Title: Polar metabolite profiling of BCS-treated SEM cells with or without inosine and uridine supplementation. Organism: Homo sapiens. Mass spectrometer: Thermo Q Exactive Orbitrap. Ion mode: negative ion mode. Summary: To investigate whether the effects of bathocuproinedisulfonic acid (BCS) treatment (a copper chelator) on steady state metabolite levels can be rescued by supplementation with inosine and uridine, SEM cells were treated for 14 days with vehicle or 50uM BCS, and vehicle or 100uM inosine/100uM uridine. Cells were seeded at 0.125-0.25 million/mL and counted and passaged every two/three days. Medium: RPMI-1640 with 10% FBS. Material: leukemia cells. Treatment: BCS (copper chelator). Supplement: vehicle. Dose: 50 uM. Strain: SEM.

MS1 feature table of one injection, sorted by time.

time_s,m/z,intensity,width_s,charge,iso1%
627,112.989,6.5e5,20,-,-
627,74.025,1.2e5,16,-,-
627,153.020,1.1e5,20,-,-
627,113.037,9.7e4,27,-,-
627,151.982,9.7e4,34,-,-
627,345.028,8.1e4,9,-,-
628,426.031,2.9e5,23,-,-
628,135.048,1.6e5,13,-,-
628,152.036,1.4e5,23,-,-
628,453.993,1.3e5,10,-,-
628,145.052,1.1e5,39,-,-
628,146.019,1.1e5,10,-,-
628,558.112,7.9e4,8,-,-
629,166.055,2.4e5,124,-,-
629,467.048,2.3e5,6,-,-
629,465.088,1.2e5,15,-,-
629,321.027,1.1e5,30,-,-
629,480.982,9.2e4,10,-,-
629,230.000,8.2e4,17,-,-
630,99.009,1.1e6,41,-,-
630,557.081,2.3e5,14,-,-
630,263.041,2.1e5,17,-,-
630,221.031,9.3e4,14,-,-
630,351.056,8.1e4,15,-,-
632,341.073,1.1e6,16,1,14
632,423.252,1.9e5,16,-,-
632,170.011,1.4e5,59,-,-
632,185.113,1.0e5,23,-,-
632,299.041,8.9e4,17,-,-
632,93.035,8.6e4,26,-,-
633,310.988,2.8e5,55,-,-
633,468.066,2.4e5,12,-,-
633,96.009,1.1e5,15,-,-
633,368.977,1.1e5,16,-,-
633,242.013,1.1e5,77,-,-
633,357.047,8.1e4,15,-,-
633,500.999,7.9e4,20,-,-
633,682.999,5.9e4,8,-,-
634,71.014,3.2e5,14,-,-
634,178.993,1.6e5,19,-,-
634,449.038,1.0e5,26,-,-
634,689.007,9.9e4,19,-,-
634,129.057,7.6e4,60,-,-
635,303.083,7.4e5,14,1,14
635,285.073,3.2e5,12,-,-
635,246.990,1.2e5,12,-,-
635,172.026,9.2e4,30,-,-
635,194.997,6.4e4,25,-,-
636,72.993,3.2e5,17,-,-
636,237.125,6.9e4,8,-,-
636,393.982,5.7e4,9,-,-
637,334.010,1.6e6,15,-,-
637,149.010,2.4e5,12,-,-
637,261.948,1.9e5,20,-,-
637,208.986,8.6e4,20,-,-
637,485.095,7.2e4,18,-,-
637,262.025,7.1e4,9,-,-
637,496.047,6.4e4,6,-,-
637,382.965,5.9e4,12,-,-
639,128.037,1.3e6,11,-,-
639,135.074,4.1e5,5,-,-
639,184.987,2.8e5,19,-,-
639,667.024,2.3e5,30,-,-
639,291.016,2.1e5,15,-,-
639,451.073,1.8e5,20,-,-
639,319.012,1.6e5,18,-,-
639,86.025,1.2e5,61,-,-
639,123.903,9.2e4,21,-,-
639,156.031,7.7e4,27,-,-
639,212.998,6.0e4,6,-,-
639,519.190,5.9e4,13,-,-
640,275.041,2.7e5,25,-,-
640,263.021,2.4e5,16,-,-
640,297.883,1.7e5,39,-,-
640,205.160,1.1e5,32,-,-
640,213.041,8.6e4,14,-,-
640,201.005,7.8e4,9,-,-
641,235.046,5.9e5,19,1,13
641,395.064,1.6e5,21,-,-
641,402.011,1.4e5,16,-,-
641,249.062,9.3e4,19,-,-
641,558.113,9.3e4,14,-,-
642,72.993,2.3e5,14,-,-
642,477.069,1.8e5,36,-,-
642,312.172,8.9e4,33,-,-
643,239.004,3.0e5,46,-,-
643,404.028,1.2e5,26,-,-
644,135.026,7.3e5,16,-,-
644,135.026,5.3e5,18,-,-
644,265.056,3.9e5,16,-,-
644,78.959,1.9e5,20,-,-
644,295.067,9.8e4,37,-,-
644,425.093,8.5e4,8,-,-
644,476.072,8.3e4,15,-,-
644,175.087,7.2e4,27,-,-
644,174.964,7.1e4,38,-,-
644,170.995,6.0e4,14,-,-
644,131.000,5.9e4,16,-,-
644,454.092,5.8e4,21,-,-
646,602.987,8.2e5,5,-,-
